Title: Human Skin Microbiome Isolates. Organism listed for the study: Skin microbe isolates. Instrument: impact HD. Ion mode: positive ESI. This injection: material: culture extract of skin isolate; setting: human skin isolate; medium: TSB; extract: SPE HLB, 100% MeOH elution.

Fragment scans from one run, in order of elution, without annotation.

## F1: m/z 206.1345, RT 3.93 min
105.040	100
103.023	15
79.020	10
106.043	4
77.004	3

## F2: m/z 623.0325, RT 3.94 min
540.004	100
623.032	93
477.985	37
558.015	34
393.963	24
475.990	22
455.982	19
189.066	16
413.971	13
415.967	11
331.944	11
541.007	9
289.931	8
351.949	8
457.978	6
395.960	5
373.956	4
287.935	4
269.923	4
353.947	4
290.914	4

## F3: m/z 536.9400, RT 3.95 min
263.124	100
129.074	46
120.053	37
70.029	33
169.111	31
226.138	28
84.048	25
136.050	24
535.318	22
197.108	19
326.159	17
264.130	17
116.042	15
217.117	15
389.178	14
166.065	14
245.112	13
110.043	12
181.076	12
240.120	11
86.063	11
115.058	10
376.159	10
211.124	10
371.167	9
195.093	8
227.137	8
229.135	8

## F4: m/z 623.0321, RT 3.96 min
540.004	100
623.032	88
477.985	39
558.015	34
393.964	26
189.066	24
455.983	22
475.989	22
413.971	15
415.965	14
331.943	13
351.951	9
541.007	9
289.930	7
171.054	6
457.977	6
353.946	6
291.925	5
395.960	5
290.915	5
287.934	5
269.923	4
329.947	4
373.957	4
318.134	4
311.935	4

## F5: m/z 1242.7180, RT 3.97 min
1242.721	100
789.416	56
601.335	46
1054.637	34
790.419	22
573.342	22
884.532	17
426.302	16
771.448	15
1055.639	15
602.337	14
941.549	12
488.241	11
341.206	9
431.224	9
318.136	9
454.298	8
360.182	8
583.321	8
189.067	7
885.527	7
155.047	7
1026.641	6
791.424	6
772.446	6
403.225	6
460.245	5
1056.631	5

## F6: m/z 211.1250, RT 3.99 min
154.049	100
138.101	99
211.124	88
98.029	75
70.030	50
114.062	37
183.128	29
155.130	16
155.052	15
86.063	13
130.975	12
153.043	12
127.059	12
148.986	10
110.033	9
137.043	9
72.008	9
167.000	9
166.099	8
194.099	8
91.023	7
122.994	7
197.101	7
92.988	6
79.020	6
105.043	5
152.051	5

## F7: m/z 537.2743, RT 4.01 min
263.124	100
129.075	51
70.029	42
169.111	41
84.047	32
136.049	28
120.052	26
535.324	26
245.111	21
226.138	20
217.111	17
389.173	17
171.054	16
116.042	16
197.109	16
371.170	16
86.063	15
227.087	14
264.128	13
166.063	13
181.077	12
86.026	12
326.161	12
209.072	11
240.120	10
115.058	10
143.095	10
211.124	10

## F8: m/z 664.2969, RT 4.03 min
120.052	100
129.075	50
229.047	46
344.080	42
70.030	36
235.092	36
86.063	35
155.058	35
247.059	33
104.023	32
263.123	31
362.091	30
160.020	29
189.065	28
171.053	27
664.300	27
159.053	27
169.111	23
134.019	21
658.291	21
229.138	21
205.063	20
131.055	19
203.045	18
219.062	18
214.102	18
136.049	17
662.340	17

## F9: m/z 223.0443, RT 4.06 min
208.993	100
190.981	59
207.014	45
169.010	12
130.974	10
209.995	9
150.999	8
73.013	7
112.961	6
208.013	6
196.955	5
210.992	5
98.944	4
107.054	4
148.987	4
192.977	4
178.954	4

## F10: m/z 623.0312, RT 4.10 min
540.004	100
623.031	86
477.985	39
558.015	31
393.962	26
475.989	24
455.982	21
413.970	14
415.966	14
331.943	13
541.006	9
351.950	9
289.930	8
457.978	7
290.913	6
373.954	5
269.921	5
287.934	5
353.945	4
395.959	4
125.964	4
311.937	4
329.947	4
291.926	4
478.982	4
333.939	4
309.938	4
274.919	4

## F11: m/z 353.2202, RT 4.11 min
353.220	100
351.202	38
270.172	23
259.155	19
185.109	17
183.056	17
130.973	16
203.088	16
131.057	14
235.153	13
110.042	12
335.206	12
105.043	12
148.990	11
120.052	9
70.030	9
159.090	8
208.093	8
143.059	8
155.065	8
99.013	8
98.065	8
117.041	7
145.075	7
130.027	7
133.074	6
209.095	6
160.090	6

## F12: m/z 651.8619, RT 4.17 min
291.070	100
104.022	66
404.160	53
86.063	50
487.319	47
600.406	36
300.144	30
260.181	30
263.073	23
376.163	23
475.199	19
147.087	19
228.117	18
313.212	17
341.208	17
527.281	16
292.072	15
488.323	14
430.294	13
601.406	13
590.229	13
405.164	13
293.067	12
456.239	10
414.193	9
273.059	9
185.106	8
640.367	8

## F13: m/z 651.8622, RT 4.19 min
291.070	100
404.160	72
86.063	70
104.022	64
487.319	57
600.406	37
300.143	34
260.183	33
147.088	22
475.200	22
341.207	21
488.322	20
228.118	19
430.298	19
376.163	18
405.160	18
601.410	18
527.282	17
313.211	16
590.232	15
456.238	15
263.073	14
129.076	14
292.074	14
414.193	13
360.184	12
263.124	12
293.069	11

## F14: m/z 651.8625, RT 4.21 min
291.068	100
86.063	99
404.160	70
487.322	64
104.022	57
260.183	53
263.124	50
600.408	46
300.144	42
70.030	41
129.076	39
263.073	34
171.054	30
341.209	30
120.053	28
360.181	27
601.415	24
155.059	22
376.164	21
430.292	21
475.205	20
115.058	19
527.279	19
292.070	18
217.119	18
226.136	17
488.324	17
127.058	16

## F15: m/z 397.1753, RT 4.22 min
397.175	100
130.975	11
110.042	8
129.072	7
84.012	6
158.073	6
102.023	6
167.000	6
70.029	5
395.220	5
247.064	5
254.136	5
120.054	5
130.038	4
143.052	4
183.050	4
91.021	4
173.111	4
112.046	4
130.023	4
133.035	4
197.107	4
223.135	4
123.089	3
155.062	3

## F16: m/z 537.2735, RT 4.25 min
263.125	100
184.052	60
70.029	53
129.075	45
169.110	38
226.137	31
120.052	31
84.047	29
136.049	27
535.320	21
116.041	18
171.055	18
264.127	18
155.059	18
86.026	18
389.178	18
115.058	18
240.117	17
326.158	16
245.113	14
211.125	13
535.284	12
127.061	12
110.043	12
181.075	11
183.127	11
511.257	11
143.055	10

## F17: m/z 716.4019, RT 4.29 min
307.066	100
420.155	69
129.075	58
279.070	58
176.015	48
392.159	48
260.182	47
86.063	43
104.023	38
421.160	29
491.192	25
600.407	24
231.061	24
713.493	22
308.069	20
341.210	19
155.057	19
309.063	19
373.272	19
606.227	19
84.047	17
242.169	16
313.212	15
228.117	15
300.140	15
217.117	15
171.054	14
261.183	14

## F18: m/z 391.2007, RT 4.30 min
391.201	100
389.212	22
373.171	8
130.974	6
197.108	4
110.042	4
136.049	4
148.987	3
209.043	3
302.076	2
168.054	2
129.076	2
124.050	2
235.099	2
271.068	2
157.078	2

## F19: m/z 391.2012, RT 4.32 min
389.213	100
391.198	41
197.107	12
148.985	11
130.976	9
110.042	9
120.052	7
115.058	7
105.037	7
163.121	7
195.092	6
209.043	6
389.292	6
367.173	6
166.995	5
138.067	5
241.116	5
141.036	5
315.124	5

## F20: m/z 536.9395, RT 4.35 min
263.124	100
129.075	61
226.136	48
169.110	39
136.048	29
120.051	27
181.075	23
184.051	23
70.029	22
217.114	22
84.048	21
166.064	21
535.328	20
197.105	20
240.119	20
213.106	19
264.127	19
116.043	19
86.061	19
326.160	17
115.056	16
389.179	16
245.112	15
371.202	15
209.072	14
143.095	13
171.055	13
211.126	12

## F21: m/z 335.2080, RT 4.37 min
335.209	100
333.156	17
130.973	13
148.987	11
120.053	8
167.000	7
333.190	7
205.022	7
95.053	7
136.050	6
317.200	5
193.068	5
223.030	5
129.072	4

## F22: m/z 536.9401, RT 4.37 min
263.124	100
129.074	36
169.110	34
226.139	34
70.029	25
264.128	22
120.050	21
197.106	21
136.051	20
535.319	20
389.180	19
217.114	16
116.040	15
110.041	14
326.156	14
534.372	13
171.053	12
184.051	12
84.048	12
227.087	12
389.212	12
86.026	12
240.117	12
86.063	11
261.109	9
218.118	9
181.076	9
143.055	9

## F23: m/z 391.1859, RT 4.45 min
391.185	100
374.182	95
359.158	54
211.059	34
375.185	27
335.121	23
360.163	15
318.117	13
227.055	8
212.064	8
154.992	7
376.180	6
336.124	6
195.065	6
303.093	5
179.030	4
195.026	4
126.994	3
147.054	3
319.118	3
389.215	3
170.988	3
213.057	3
181.047	3
361.158	3
165.067	2
210.051	2
138.996	2

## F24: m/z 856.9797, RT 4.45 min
388.145	100
856.976	88
501.236	77
156.052	70
273.112	44
614.320	37
86.063	35
227.097	25
389.147	22
502.237	22
360.180	21
615.324	20
298.135	17
473.237	17
110.043	17
263.125	15
229.098	13
390.147	11
667.392	11
607.363	10
189.066	10
512.317	10
551.316	10
129.075	9
664.401	9
689.403	9
171.054	9
201.104	9

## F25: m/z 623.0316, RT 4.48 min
540.004	100
623.031	80
477.985	39
558.015	34
393.963	27
475.989	24
455.983	21
413.970	16
415.965	15
331.943	15
351.951	9
289.929	8
541.006	8
457.977	7
269.922	6
353.946	5
287.934	5
373.956	5
329.947	5
290.915	5
395.960	5
291.926	4
125.964	4
333.939	4
311.936	4

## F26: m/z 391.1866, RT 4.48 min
391.185	100
374.182	99
359.156	46
375.185	34
211.058	23
335.121	22
360.160	14
318.116	13
227.054	7
389.211	6
154.992	6
376.185	5
167.031	5
336.122	4
126.994	4
212.062	4
147.055	4
303.102	4
181.044	4
195.064	3
130.974	3
361.159	3
195.028	3
165.067	3
152.978	3
337.121	2
86.064	2
155.996	2

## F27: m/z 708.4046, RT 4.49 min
291.070	100
404.160	99
260.182	73
129.075	57
86.063	51
104.022	50
600.408	36
300.143	35
475.199	30
341.208	30
590.230	30
376.165	25
242.170	25
405.162	25
228.117	25
373.272	22
263.074	21
292.073	19
703.319	17
527.281	16
601.409	16
313.211	15
261.186	15
543.387	12
456.242	12
569.327	11
640.363	11
591.233	10

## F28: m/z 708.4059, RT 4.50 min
291.070	100
404.159	93
260.182	64
104.022	53
86.063	51
129.075	47
600.407	40
300.143	36
475.199	31
590.231	30
341.209	29
376.163	27
373.272	22
405.162	21
703.315	21
242.170	21
228.117	21
263.073	19
313.212	18
292.073	17
527.280	14
601.409	13
640.366	12
406.158	12
293.067	12
261.184	11
591.233	11
476.201	10

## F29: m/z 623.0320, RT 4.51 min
540.004	100
623.031	86
477.985	36
558.015	31
475.989	23
393.963	22
455.981	19
413.969	13
415.966	13
331.942	12
351.950	9
541.006	9
289.930	7
457.979	7
373.956	5
287.935	5
395.957	4
291.926	4
353.946	4
329.948	4

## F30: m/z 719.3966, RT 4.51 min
719.395	100
129.075	66
260.182	57
86.063	37
291.070	34
104.023	25
404.161	22
263.072	9
242.170	9
84.047	8
376.164	8
243.154	8
475.200	7
405.162	7
261.187	7
622.389	7
300.142	6
373.271	6
590.227	6
292.072	5
663.353	5
604.376	5
662.851	5
574.859	5
574.356	5
406.159	5
147.087	4
217.117	4

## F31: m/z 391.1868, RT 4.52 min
374.183	100
359.157	55
335.120	49
211.061	39
375.185	33
389.212	30
195.062	23
360.168	22
84.048	18
318.117	16
166.997	14
110.043	12
195.026	9
154.991	9
336.132	9
145.073	8
212.062	8
376.189	7
279.057	7
126.995	7
148.987	7
109.072	7
337.123	7

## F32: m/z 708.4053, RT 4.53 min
291.069	100
404.159	88
260.182	70
86.063	60
104.022	60
129.075	53
300.142	38
600.407	32
341.208	31
475.199	30
590.230	28
376.164	25
242.171	23
263.074	22
228.117	22
405.161	21
373.271	19
313.211	18
292.073	17
703.315	17
527.280	14
601.411	14
293.067	13
543.383	11
406.157	11
261.184	10
640.366	10
456.241	10

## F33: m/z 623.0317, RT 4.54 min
540.004	100
623.032	87
477.985	37
558.015	36
393.963	24
475.990	22
455.982	21
415.965	14
331.943	13
413.969	13
541.008	10
351.951	10
289.930	8
457.978	7
353.946	5
373.956	5
290.914	5
333.939	4
329.947	4
395.959	4
287.934	4
269.924	4

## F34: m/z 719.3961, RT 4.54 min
129.075	100
719.396	92
437.186	61
260.182	53
86.063	41
291.071	39
104.022	34
404.160	23
176.015	21
247.058	13
84.047	12
475.198	11
242.167	11
376.165	10
263.075	10
261.184	10
438.190	10
243.155	9
189.066	9
201.103	9
155.057	9
590.229	8
300.141	8
263.122	8
292.071	7
622.385	7
710.881	7
86.028	7

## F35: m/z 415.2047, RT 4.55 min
119.057	100
135.054	14
120.060	12
107.055	11
91.022	6
117.041	3
133.038	2

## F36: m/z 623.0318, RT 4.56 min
540.003	100
623.031	83
477.985	35
558.015	32
393.963	24
475.989	23
455.983	20
413.969	14
415.964	14
331.943	13
541.007	8
289.930	8
351.951	8
457.979	6
373.956	5
287.935	5
269.923	4
291.925	4
353.946	4
329.948	4
395.959	4
352.935	4

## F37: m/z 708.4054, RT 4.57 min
291.071	100
404.160	83
207.079	72
335.209	72
283.137	71
260.181	64
129.075	61
86.063	60
104.022	55
300.144	41
600.407	39
337.224	34
475.200	31
590.229	31
341.209	27
177.068	26
376.165	26
373.271	24
405.161	23
242.170	21
313.211	21
703.317	20
437.186	20
228.118	20
284.142	19
527.277	18
231.064	17
263.073	17

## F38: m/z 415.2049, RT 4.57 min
119.057	100
107.055	12
120.059	12
135.054	12
91.022	4
117.041	3
133.038	3
136.057	2

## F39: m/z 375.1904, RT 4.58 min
358.187	100
375.190	93
343.163	73
359.190	29
344.166	20
211.060	19
319.125	11
179.031	10
302.121	7
360.187	7
154.992	6
195.063	5
345.163	4
287.096	4
212.063	3
320.128	3
138.995	3
315.130	2
194.055	2
126.994	2

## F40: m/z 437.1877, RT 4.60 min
397.173	100
437.187	78
415.184	25
398.176	21
375.191	14
358.190	6
110.041	6
416.186	5
70.029	5
399.170	4
421.183	4
120.052	3
129.075	3
376.195	3
303.108	3
412.177	3
211.126	2
136.048	2
435.264	2
377.191	2
421.677	2

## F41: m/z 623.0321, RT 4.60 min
540.004	100
623.031	87
477.985	38
558.015	33
393.963	23
475.990	23
455.982	18
331.943	14
415.966	14
413.970	13
541.006	9
351.950	9
289.929	7
457.977	5
269.923	5
290.915	5
287.933	4
373.955	4
478.981	4
395.959	4
353.946	4

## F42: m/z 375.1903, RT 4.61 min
358.187	100
375.190	94
343.163	69
359.190	27
344.166	20
211.060	20
319.125	11
179.031	11
302.121	7
360.188	6
195.064	5
154.992	5
287.098	4
345.163	4
212.063	3
138.995	3
126.993	2
194.054	2
315.130	2
320.129	2

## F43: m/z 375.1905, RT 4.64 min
358.187	100
375.190	87
343.163	71
359.190	28
344.166	20
211.060	19
319.125	11
179.031	10
302.121	8
360.187	6
154.992	5
195.063	5
345.164	4
287.096	4
212.064	3
315.130	3
138.996	2
320.127	2
126.993	2
194.056	2

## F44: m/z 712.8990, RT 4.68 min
231.063	100
129.074	48
86.063	46
229.100	45
302.103	38
417.135	35
201.103	34
284.148	30
399.127	27
258.094	23
247.058	20
286.128	19
530.223	18
143.056	18
300.153	15
274.107	15
187.126	15
84.047	15
176.014	14
243.129	14
199.160	14
159.064	13
335.207	12
120.052	12
422.275	12
171.054	12
232.065	12
155.057	11

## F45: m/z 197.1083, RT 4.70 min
154.049	100
98.028	79
124.084	43
70.029	42
197.109	30
153.042	21
169.110	18
141.112	15
105.002	14
72.048	9
152.085	6
137.044	5
95.017	5
125.090	5
96.054	5

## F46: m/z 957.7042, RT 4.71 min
362.093	100
509.164	82
120.053	62
344.081	55
481.172	31
608.239	30
229.047	23
160.018	23
793.316	23
285.141	22
159.067	20
363.094	20
608.315	19
247.058	19
510.167	17
203.049	17
345.088	16
129.074	13
186.068	12
148.986	12
189.066	12
288.106	11
200.118	11
364.095	11
537.268	11
235.088	11
334.097	10
792.432	10

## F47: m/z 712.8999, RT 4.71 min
231.062	100
201.104	59
86.064	49
417.138	47
302.105	43
229.101	36
286.125	32
129.074	31
258.093	31
247.059	28
199.159	26
189.068	24
176.016	21
399.124	20
284.143	19
187.126	18
318.100	17
274.103	15
120.053	15
243.127	15
300.144	14
530.229	14
173.104	14
385.199	14
422.268	13
500.270	13
502.233	12
147.089	11

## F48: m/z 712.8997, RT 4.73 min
231.063	100
201.103	64
86.063	55
129.075	45
417.133	43
302.105	41
229.099	40
247.060	25
286.125	24
300.144	22
284.146	22
258.092	21
171.054	19
176.014	19
399.127	19
187.122	17
263.122	17
433.132	15
276.159	15
189.067	14
530.222	14
203.066	14
243.126	13
318.098	13
173.106	13
219.059	12
226.100	11
199.162	11

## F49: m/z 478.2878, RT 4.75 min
337.263	100
338.267	31
95.054	11
306.267	9
81.035	6
135.091	5
109.070	5
93.038	4
184.051	4
263.225	3
339.269	3
123.089	3
133.074	3
147.091	3
107.055	3
121.074	3
67.017	3
83.053	2
161.108	2
163.126	2
307.270	2
137.105	2
120.052	2
175.126	2
136.051	2
97.069	2

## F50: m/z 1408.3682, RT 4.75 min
1408.375	100
417.172	21
516.247	8
554.304	6
304.083	5
286.071	4
645.295	4
716.334	4
829.408	4
418.178	4
389.176	4
1402.359	3
1120.062	3
717.334	3
555.306	3
166.063	3
155.045	3
337.260	3
774.413	2
1334.688	2
1071.040	2
1195.649	2
996.529	2
1310.674	2
197.110	2
1405.146	2
976.973	2
1402.025	2

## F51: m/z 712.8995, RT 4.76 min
231.061	100
417.135	50
201.103	46
302.106	46
86.063	41
129.075	40
258.091	35
284.147	32
229.102	30
286.127	24
189.066	23
187.123	22
171.053	21
247.057	21
159.066	20
399.126	19
203.066	17
300.142	17
120.053	16
84.048	14
176.015	14
155.057	13
385.197	13
232.065	13
199.160	12
115.059	12
173.107	12
147.089	12
